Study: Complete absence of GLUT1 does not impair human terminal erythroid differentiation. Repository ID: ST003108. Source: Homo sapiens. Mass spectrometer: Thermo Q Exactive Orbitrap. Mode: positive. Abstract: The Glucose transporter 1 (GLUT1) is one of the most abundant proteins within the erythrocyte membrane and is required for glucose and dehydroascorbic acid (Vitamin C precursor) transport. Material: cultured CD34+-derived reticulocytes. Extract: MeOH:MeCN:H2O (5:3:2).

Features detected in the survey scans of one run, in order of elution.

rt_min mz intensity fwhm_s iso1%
3.69 641.4778 1.3e4 3 -
3.69 907.7708 1.2e4 5 -
3.69 809.6651 9.6e3 3 -
3.69 881.7538 6.3e3 2 -
3.69 630.1918 6.0e3 3 -
3.70 537.3940 2.7e4 5 38
3.70 685.2025 1.8e4 5 -
3.70 133.1011 1.6e4 3 -
3.70 717.6354 1.4e4 9 44
3.70 816.5466 1.4e4 20 -
3.70 705.9839 1.1e4 2 -
3.70 703.5093 9.9e3 2 -
3.70 193.1309 7.8e3 28 -
3.70 796.5803 7.6e3 29 -
3.70 413.3230 7.5e3 36 -
3.71 213.1095 1.5e5 35 -
3.71 445.1192 8.9e4 4 38
3.71 481.2833 1.6e4 2 -
3.71 476.3281 1.1e4 2 -
3.71 140.9034 1.0e4 13 -
3.71 479.3723 9.2e3 2 -
3.71 462.1457 1.9e5 4 41
3.71 85.0767 5.2e4 2 -
3.71 185.1146 1.5e4 37 -
3.71 138.9064 1.5e4 12 -
3.71 157.0834 1.1e4 32 -
3.71 150.9322 1.1e4 3 -
3.71 485.0724 1.1e4 3 -
3.71 132.9872 8.5e3 10 -
3.72 934.6383 2.5e5 3 59
3.72 113.0712 2.4e5 36 5
3.72 131.9617 2.3e5 3 -
3.72 101.0714 1.7e5 57 -
3.72 330.2030 1.6e5 3 17
3.72 184.0579 1.6e5 31 7
3.72 171.1853 1.6e5 3 9
3.72 130.1590 1.5e5 3 -
3.72 105.9541 1.4e5 3 -
3.72 218.9194 1.4e5 3 -
3.72 82.9456 1.3e5 13 -
